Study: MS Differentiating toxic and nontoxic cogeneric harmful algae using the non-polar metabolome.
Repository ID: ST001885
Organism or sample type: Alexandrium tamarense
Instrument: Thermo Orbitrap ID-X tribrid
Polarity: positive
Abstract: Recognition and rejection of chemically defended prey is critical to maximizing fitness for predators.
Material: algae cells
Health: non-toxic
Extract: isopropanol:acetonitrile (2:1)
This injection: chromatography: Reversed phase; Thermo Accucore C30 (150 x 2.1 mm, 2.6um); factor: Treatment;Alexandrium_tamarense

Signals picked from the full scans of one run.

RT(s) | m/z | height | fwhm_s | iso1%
410 | 1170.818 | 2.5e6 | 4 | 88
410 | 1064.849 | 1.0e6 | 4 | 68
410 | 907.722 | 8.2e5 | 7 | -
410 | 1371.032 | 4.4e5 | 3 | 90
410 | 1000.796 | 4.4e5 | 8 | 68
410 | 909.551 | 3.6e5 | 4 | -
410 | 579.535 | 1.5e6 | 3 | 44
410 | 1211.110 | 1.4e6 | 3 | 91
410 | 994.771 | 1.3e6 | 4 | 62
410 | 1006.807 | 9.7e5 | 3 | 60
410 | 279.159 | 7.3e5 | 76 | -
410 | 1049.726 | 7.3e5 | 3 | 52
410 | 1078.865 | 6.8e5 | 3 | 69
410 | 1507.091 | 3.7e5 | 3 | -
410 | 892.530 | 3.6e5 | 3 | -
410 | 1012.782 | 3.5e5 | 3 | 92
410 | 313.274 | 3.4e5 | 2 | -
411 | 371.316 | 1.5e6 | 55 | -
411 | 911.687 | 9.0e5 | 2 | -
411 | 766.635 | 5.9e5 | 3 | 44
411 | 1000.760 | 5.8e5 | 6 | 97
411 | 891.527 | 3.9e5 | 4 | -
411 | 1070.787 | 3.0e6 | 4 | 67
411 | 912.708 | 2.9e6 | 3 | 64
411 | 537.572 | 2.6e6 | 3 | 42
411 | 934.749 | 2.0e6 | 5 | 86
411 | 624.677 | 1.6e6 | 4 | 47
411 | 1007.289 | 1.2e6 | 3 | 65
411 | 906.718 | 1.2e6 | 7 | -
411 | 638.692 | 1.1e6 | 4 | 46
411 | 1009.287 | 7.4e5 | 3 | 55
411 | 846.661 | 5.3e5 | 6 | -
411 | 1486.169 | 4.5e5 | 3 | 135
411 | 832.703 | 4.3e5 | 3 | -
411 | 957.737 | 4.2e5 | 8 | -
411 | 1219.366 | 4.0e5 | 3 | 78
412 | 908.734 | 9.2e5 | 6 | 56
412 | 1202.808 | 8.9e5 | 3 | 45
412 | 872.677 | 7.8e5 | 4 | 66
412 | 940.739 | 6.5e5 | 4 | 37
412 | 1537.189 | 6.1e5 | 3 | -
412 | 819.821 | 6.0e5 | 4 | 47
412 | 1176.901 | 4.9e5 | 3 | 72
412 | 859.722 | 4.3e5 | 6 | 55
412 | 680.480 | 4.1e5 | 17 | -
412 | 930.719 | 2.7e6 | 7 | 59
412 | 1122.785 | 2.1e6 | 3 | 67
412 | 1196.833 | 1.9e6 | 4 | 82
412 | 904.603 | 9.0e5 | 4 | 62
412 | 990.755 | 8.5e5 | 3 | 67
412 | 955.621 | 6.4e5 | 4 | 65
412 | 563.587 | 4.6e5 | 3 | -
412 | 765.578 | 4.5e5 | 17 | -
412 | 758.630 | 4.0e5 | 3 | -
412 | 1591.440 | 3.2e5 | 3 | 78
413 | 922.692 | 2.5e6 | 4 | 70
413 | 1146.817 | 2.0e6 | 3 | -
413 | 1308.913 | 1.5e6 | 3 | 86
413 | 882.718 | 1.5e6 | 6 | 57
413 | 890.687 | 5.3e5 | 6 | 59
413 | 963.709 | 5.0e5 | 3 | -
413 | 946.692 | 5.0e5 | 4 | 78
413 | 570.546 | 4.5e5 | 4 | -
413 | 976.739 | 4.4e5 | 4 | -
413 | 847.664 | 4.2e5 | 6 | -
413 | 1851.350 | 4.2e5 | 3 | 148
413 | 1857.309 | 3.6e5 | 3 | 82
413 | 900.765 | 3.6e5 | 5 | 71
413 | 1321.016 | 3.5e5 | 3 | 47
414 | 1022.754 | 1.1e6 | 3 | 64
414 | 1749.303 | 6.6e5 | 2 | 86
414 | 850.713 | 6.3e5 | 3 | 77
414 | 888.708 | 4.9e5 | 3 | -
414 | 640.624 | 4.6e5 | 3 | -
414 | 1756.266 | 4.3e5 | 4 | 65
414 | 1754.258 | 4.0e5 | 3 | -
414 | 759.633 | 3.2e5 | 3 | -
414 | 1096.802 | 1.9e6 | 4 | 75
414 | 820.645 | 8.8e5 | 3 | 60
414 | 831.691 | 8.6e5 | 6 | -
414 | 1062.797 | 5.6e5 | 3 | 74
414 | 1363.063 | 4.9e5 | 4 | 76
414 | 1653.215 | 3.2e5 | 2 | -
415 | 814.619 | 1.3e6 | 7 | -
415 | 750.559 | 8.6e5 | 19 | -
415 | 928.739 | 5.4e5 | 3 | 48
415 | 986.771 | 4.0e5 | 6 | -
415 | 952.796 | 3.8e5 | 4 | 68
415 | 853.575 | 3.7e5 | 3 | 47
415 | 1166.865 | 6.7e5 | 3 | 91
415 | 835.642 | 5.2e5 | 4 | 76
415 | 960.765 | 3.9e5 | 7 | -
415 | 863.616 | 3.7e5 | 4 | 70
415 | 792.671 | 3.3e5 | 3 | -
416 | 830.687 | 1.3e6 | 7 | -
416 | 937.689 | 1.2e6 | 3 | 69
416 | 1002.812 | 8.0e5 | 4 | 72
416 | 436.342 | 5.8e5 | 17 | -
416 | 990.724 | 3.8e5 | 4 | -
416 | 1016.828 | 3.7e5 | 4 | 79
416 | 1413.079 | 3.3e5 | 4 | 98
416 | 1178.917 | 1.2e6 | 4 | 81
416 | 871.573 | 1.1e6 | 4 | 69
416 | 413.266 | 7.8e5 | 16 | 29
417 | 889.632 | 2.7e6 | 4 | 65
417 | 834.718 | 1.9e6 | 3 | 60
417 | 744.593 | 1.3e6 | 3 | 52
417 | 1192.881 | 1.2e6 | 4 | 68
417 | 915.647 | 9.6e5 | 4 | 69
417 | 839.674 | 7.9e5 | 3 | 60
417 | 860.734 | 5.9e5 | 4 | 54
417 | 980.770 | 5.3e5 | 4 | 73
417 | 915.727 | 4.2e5 | 4 | -
417 | 553.440 | 1.5e6 | 4 | 43
417 | 968.770 | 1.3e6 | 3 | -
417 | 898.692 | 1.0e6 | 3 | 78
417 | 956.770 | 8.5e5 | 3 | -
417 | 552.433 | 5.1e5 | 5 | -
417 | 972.707 | 4.0e5 | 4 | -
417 | 947.774 | 3.9e5 | 3 | -
417 | 946.770 | 3.8e5 | 4 | -
417 | 994.786 | 3.7e5 | 4 | 93
417 | 1075.850 | 3.7e5 | 3 | 68
418 | 965.663 | 2.1e6 | 4 | 62
418 | 1030.786 | 1.1e6 | 4 | 73
418 | 780.629 | 1.0e6 | 8 | 65
418 | 988.739 | 8.8e5 | 4 | 54
418 | 872.677 | 7.2e5 | 4 | 58
418 | 1044.802 | 7.0e5 | 3 | 66
418 | 982.750 | 6.1e5 | 4 | 83
418 | 973.711 | 4.2e5 | 3 | -
418 | 751.586 | 3.7e5 | 8 | -
418 | 1016.849 | 3.4e5 | 4 | 73
419 | 1081.308 | 1.9e6 | 3 | 87
419 | 948.708 | 1.2e6 | 4 | 62
419 | 990.833 | 1.0e6 | 4 | 66
419 | 964.739 | 1.0e6 | 5 | -
419 | 1313.047 | 4.7e5 | 4 | 125
419 | 1095.324 | 4.7e5 | 3 | 108
419 | 626.608 | 3.3e5 | 2 | -
419 | 918.755 | 3.1e6 | 3 | 68
419 | 894.739 | 2.9e6 | 3 | 58
419 | 964.817 | 2.8e6 | 3 | 69
419 | 862.692 | 2.4e6 | 3 | 61
419 | 978.833 | 1.7e6 | 3 | 69
419 | 1004.849 | 6.4e5 | 4 | 55
419 | 855.590 | 3.3e5 | 4 | 61
419 | 1708.070 | 3.2e5 | 3 | -
420 | 822.661 | 6.7e5 | 4 | 50
420 | 1218.948 | 5.7e5 | 3 | 90
420 | 1108.802 | 4.7e5 | 4 | 67
420 | 890.724 | 3.5e5 | 3 | 58
420 | 876.708 | 3.5e5 | 3 | 55
420 | 886.750 | 3.4e5 | 2 | -
420 | 750.582 | 6.4e5 | 8 | -
420 | 917.579 | 5.8e5 | 3 | 53
420 | 865.632 | 5.4e5 | 3 | -
420 | 747.608 | 4.8e5 | 4 | 53
420 | 1089.865 | 4.3e5 | 3 | 74
421 | 1573.967 | 2.2e6 | 4 | 106
421 | 832.703 | 2.1e6 | 7 | 68
421 | 992.791 | 1.2e6 | 4 | 60
421 | 916.797 | 7.1e5 | 5 | 74
421 | 1085.847 | 5.1e5 | 4 | 84
421 | 892.703 | 4.9e5 | 4 | 48
421 | 1042.805 | 3.7e5 | 4 | 55
421 | 1090.802 | 3.7e5 | 3 | 55
421 | 964.708 | 3.2e5 | 3 | -
421 | 796.682 | 3.1e6 | 4 | 58
421 | 712.588 | 1.8e6 | 4 | 51
421 | 902.781 | 1.4e6 | 4 | 57
421 | 837.658 | 6.9e5 | 7 | 67
421 | 915.705 | 6.4e5 | 4 | 64
421 | 695.561 | 6.4e5 | 3 | 47
421 | 740.619 | 4.2e5 | 4 | 44
421 | 863.616 | 4.0e5 | 3 | 56
422 | 858.661 | 3.2e6 | 3 | 63
422 | 941.663 | 2.7e6 | 7 | 74
422 | 910.750 | 1.6e6 | 4 | 59
422 | 965.742 | 1.1e6 | 6 | 29
422 | 958.750 | 9.2e5 | 7 | 56
422 | 929.615 | 4.9e5 | 4 | 79
422 | 928.739 | 4.6e5 | 4 | 69
422 | 808.703 | 4.2e5 | 4 | 56
422 | 942.755 | 4.0e5 | 3 | 62
422 | 956.770 | 2.5e6 | 3 | 65
422 | 891.647 | 2.2e6 | 4 | 63
422 | 1006.786 | 2.1e6 | 6 | 89
422 | 884.734 | 2.0e6 | 8 | 53
422 | 924.708 | 1.7e6 | 4 | 60
422 | 970.786 | 1.5e6 | 4 | 67
422 | 934.750 | 1.4e6 | 7 | 64
422 | 1020.802 | 1.3e6 | 7 | 86
422 | 917.663 | 1.1e6 | 4 | 58
422 | 982.786 | 9.5e5 | 3 | 61
422 | 898.692 | 9.1e5 | 4 | -
422 | 996.802 | 6.8e5 | 3 | 77
422 | 1077.757 | 6.4e5 | 3 | 105
422 | 889.689 | 6.4e5 | 6 | 68
422 | 940.739 | 6.0e5 | 3 | -
422 | 954.812 | 4.8e5 | 6 | 58
422 | 1163.773 | 4.0e5 | 3 | -
422 | 952.797 | 3.8e5 | 8 | 85
422 | 1368.402 | 3.4e5 | 3 | 54
423 | 1158.818 | 2.8e6 | 3 | 89
423 | 697.718 | 1.9e6 | 3 | 50
423 | 1032.802 | 1.5e6 | 3 | 72
423 | 1056.802 | 1.2e6 | 3 | 81
423 | 918.718 | 1.2e6 | 3 | 53
423 | 990.754 | 1.2e6 | 3 | 70
423 | 711.734 | 1.0e6 | 3 | 49
423 | 1014.755 | 9.9e5 | 4 | 70
423 | 1046.817 | 9.8e5 | 4 | 79
423 | 1071.822 | 6.3e5 | 4 | -
423 | 938.781 | 3.7e5 | 3 | -
424 | 1606.153 | 2.9e6 | 4 | 113
424 | 974.723 | 2.3e6 | 3 | 78
424 | 967.679 | 2.1e6 | 4 | 76
424 | 860.734 | 4.8e5 | 6 | -
424 | 632.595 | 4.5e5 | 4 | -
424 | 742.635 | 4.4e5 | 3 | -
424 | 1124.834 | 3.3e5 | 4 | 78
424 | 991.679 | 1.7e6 | 4 | 76
424 | 882.697 | 5.5e5 | 3 | 62
424 | 836.734 | 5.4e5 | 4 | 54
424 | 1103.773 | 5.1e5 | 4 | 87
424 | 1349.047 | 4.6e5 | 4 | 99
424 | 901.547 | 4.3e5 | 4 | 49
424 | 784.645 | 3.6e5 | 5 | 52
425 | 1229.820 | 7.7e5 | 4 | 98
425 | 824.713 | 6.1e5 | 3 | 41
425 | 804.672 | 2.5e6 | 3 | 64
425 | 841.632 | 2.2e6 | 7 | 50
425 | 810.718 | 8.0e5 | 3 | 59
425 | 810.697 | 6.7e5 | 3 | 59
425 | 865.711 | 6.7e5 | 6 | 27
425 | 815.674 | 6.2e5 | 4 | 55
425 | 1099.862 | 5.6e5 | 3 | 71
425 | 1250.881 | 5.5e5 | 3 | 96
425 | 1056.821 | 4.5e5 | 4 | 103
425 | 810.661 | 3.8e5 | 9 | -
425 | 839.674 | 3.5e5 | 4 | 47
426 | 984.765 | 1.7e6 | 9 | 65
426 | 536.577 | 1.1e6 | 3 | 31
426 | 716.619 | 9.0e5 | 4 | 45
426 | 989.720 | 5.3e5 | 3 | -
426 | 623.681 | 3.5e5 | 4 | 52
426 | 893.663 | 2.2e6 | 3 | 69
426 | 1155.327 | 1.7e6 | 4 | 98
426 | 972.801 | 1.4e6 | 3 | 68
426 | 990.797 | 1.1e6 | 4 | 81
426 | 916.739 | 1.1e6 | 6 | 82
426 | 1442.090 | 5.2e5 | 3 | 95
426 | 1169.342 | 4.0e5 | 4 | 102
426 | 863.674 | 3.8e5 | 9 | 65
426 | 914.760 | 3.8e5 | 3 | 53
427 | 958.785 | 2.0e6 | 4 | 75
427 | 915.718 | 4.7e5 | 4 | -
427 | 994.786 | 4.5e5 | 4 | 59
427 | 1568.248 | 4.4e5 | 2 | 137
427 | 642.603 | 3.2e6 | 3 | 42
427 | 1022.817 | 3.2e6 | 4 | 74
427 | 966.754 | 2.6e6 | 3 | 79
427 | 647.559 | 1.1e6 | 3 | 43
427 | 886.750 | 1.0e6 | 6 | 57
427 | 878.745 | 5.2e5 | 4 | 67
427 | 1272.128 | 5.1e5 | 3 | 90
427 | 1017.694 | 4.9e5 | 3 | 79
427 | 959.653 | 4.6e5 | 4 | 89
427 | 835.722 | 4.4e5 | 8 | -
427 | 1082.817 | 3.6e5 | 2 | 79
427 | 926.720 | 3.5e5 | 9 | -
428 | 1058.817 | 1.9e6 | 3 | 76
428 | 1341.079 | 1.5e6 | 4 | 105
428 | 950.723 | 1.3e6 | 3 | 59
428 | 622.577 | 5.4e5 | 3 | 36
428 | 891.705 | 5.1e5 | 4 | -
428 | 607.566 | 4.8e5 | 4 | -
428 | 565.603 | 4.7e5 | 3 | -
428 | 666.724 | 4.6e5 | 2 | -
428 | 652.708 | 4.6e5 | 3 | 33
428 | 980.770 | 3.6e5 | 3 | 77
428 | 847.853 | 3.5e5 | 3 | -
428 | 906.755 | 2.7e6 | 4 | 61
428 | 993.694 | 2.6e6 | 3 | 64
428 | 1072.833 | 1.4e6 | 3 | 82
428 | 1016.770 | 1.1e6 | 3 | 80
428 | 904.797 | 4.2e5 | 6 | 77
428 | 1009.668 | 3.2e5 | 3 | 65
429 | 920.771 | 1.5e6 | 3 | 65
429 | 858.719 | 1.2e6 | 8 | 55
429 | 824.677 | 7.5e5 | 4 | 70
429 | 834.719 | 7.3e5 | 8 | -
429 | 1018.864 | 5.5e5 | 3 | 65
429 | 1299.032 | 4.9e5 | 3 | 83
429 | 1000.739 | 4.7e5 | 3 | 85
429 | 1032.880 | 4.4e5 | 4 | 75
429 | 976.739 | 4.2e5 | 4 | 64
429 | 1490.202 | 3.8e5 | 3 | 97
430 | 1096.852 | 2.1e6 | 3 | 75
430 | 874.692 | 1.7e6 | 4 | 57
430 | 936.766 | 8.5e5 | 7 | 57
430 | 948.786 | 7.2e5 | 3 | 77
430 | 1735.294 | 6.2e5 | 3 | 47
430 | 787.664 | 4.2e5 | 5 | -
430 | 1006.844 | 3.7e5 | 5 | -
430 | 1367.095 | 3.6e5 | 4 | 81
430 | 748.645 | 3.5e5 | 4 | 62
430 | 1734.290 | 3.5e5 | 2 | -
430 | 992.849 | 3.3e5 | 3 | -
430 | 891.647 | 2.7e6 | 4 | 72
430 | 970.786 | 2.0e6 | 4 | 73
430 | 848.677 | 1.5e6 | 4 | 57
430 | 1703.319 | 7.0e5 | 3 | 131
430 | 1708.275 | 6.0e5 | 3 | 120
430 | 902.723 | 5.3e5 | 5 | 57
430 | 1729.335 | 4.3e5 | 2 | 111
430 | 982.750 | 4.1e5 | 4 | 57
430 | 928.760 | 3.5e5 | 7 | 70
431 | 812.677 | 9.7e5 | 4 | 56
431 | 718.635 | 9.6e5 | 3 | 41
431 | 1456.106 | 7.0e5 | 3 | 106
431 | 882.609 | 5.6e5 | 4 | -
431 | 932.828 | 3.6e5 | 3 | 40
431 | 934.777 | 3.2e5 | 2 | -
431 | 862.749 | 1.5e6 | 3 | 56
431 | 881.606 | 6.1e5 | 4 | -
431 | 867.705 | 6.1e5 | 4 | 78
431 | 798.661 | 5.6e5 | 4 | -
431 | 888.765 | 4.7e5 | 4 | -
432 | 969.694 | 2.0e6 | 3 | 71
432 | 992.770 | 7.1e5 | 3 | 78
432 | 865.689 | 4.1e5 | 4 | -
432 | 1445.153 | 3.3e5 | 3 | 138
432 | 1471.158 | 3.2e5 | 3 | 110
433 | 1034.817 | 9.6e5 | 3 | 80
433 | 1048.833 | 6.8e5 | 3 | 88
433 | 1243.361 | 4.2e5 | 3 | 120
433 | 1229.346 | 1.8e6 | 4 | 121
433 | 1084.833 | 1.4e6 | 4 | 79
433 | 1042.786 | 1.2e6 | 3 | 66
433 | 1098.849 | 1.1e6 | 4 | 84
433 | 927.727 | 5.5e5 | 2 | -
433 | 926.723 | 4.8e5 | 9 | -
434 | 1501.967 | 2.5e6 | 4 | 101
434 | 866.723 | 2.0e6 | 3 | 63
434 | 912.765 | 1.2e6 | 7 | 67
434 | 917.721 | 5.8e5 | 4 | 56
435 | 894.755 | 4.1e5 | 3 | 77
435 | 774.661 | 4.5e5 | 7 | -
435 | 1688.306 | 4.4e5 | 3 | 124
435 | 1345.053 | 4.2e5 | 3 | -
435 | 859.622 | 4.1e5 | 4 | -
435 | 1683.350 | 3.9e5 | 3 | 162
435 | 744.654 | 3.9e5 | 4 | 53
436 | 916.739 | 2.0e6 | 4 | 73
436 | 850.692 | 1.8e6 | 4 | 62
436 | 721.578 | 8.5e5 | 4 | 57
436 | 1733.366 | 6.4e5 | 3 | 95
436 | 1760.385 | 4.6e5 | 3 | 35
436 | 1738.321 | 3.9e5 | 3 | 123
436 | 1707.350 | 3.7e5 | 2 | 102
436 | 904.739 | 3.7e5 | 6 | 81
436 | 836.734 | 1.2e6 | 4 | -
436 | 900.708 | 9.4e5 | 3 | 57
436 | 943.736 | 6.8e5 | 4 | 75
436 | 883.622 | 4.6e5 | 3 | 64
436 | 909.637 | 4.0e5 | 5 | 77
436 | 730.614 | 3.5e5 | 4 | -
436 | 1405.987 | 3.3e5 | 5 | 63
437 | 860.734 | 2.4e6 | 4 | 42
437 | 938.781 | 2.0e6 | 4 | 71
437 | 856.739 | 1.3e6 | 3 | 43
437 | 930.812 | 1.1e6 | 4 | 56
437 | 921.529 | 9.9e5 | 4 | 48
437 | 944.828 | 6.1e5 | 4 | 69
437 | 906.812 | 5.0e5 | 4 | 88
437 | 369.352 | 3.5e5 | 4 | -
437 | 812.677 | 1.4e6 | 5 | 67
437 | 762.661 | 9.4e5 | 4 | 50
437 | 791.616 | 8.6e5 | 3 | 61
437 | 812.734 | 3.4e5 | 5 | -
438 | 945.694 | 3.1e6 | 4 | 65
438 | 1074.849 | 2.6e6 | 3 | 90
438 | 1010.817 | 2.4e6 | 4 | 73
438 | 892.730 | 1.8e6 | 4 | -
438 | 1024.833 | 1.7e6 | 4 | 78
438 | 968.770 | 1.2e6 | 4 | 74
438 | 960.802 | 8.5e5 | 3 | -
438 | 918.755 | 6.6e5 | 6 | -
438 | 870.755 | 6.2e5 | 4 | 59
438 | 837.738 | 5.7e5 | 5 | -
438 | 1421.142 | 4.2e5 | 4 | 59
438 | 1086.818 | 4.1e5 | 3 | 72
438 | 978.755 | 3.9e5 | 2 | 77
438 | 1914.463 | 3.7e5 | 2 | -
438 | 1046.817 | 3.5e5 | 3 | -
438 | 1084.852 | 3.5e5 | 3 | 101
438 | 824.713 | 2.6e6 | 3 | 60
438 | 1018.786 | 2.1e6 | 3 | 75
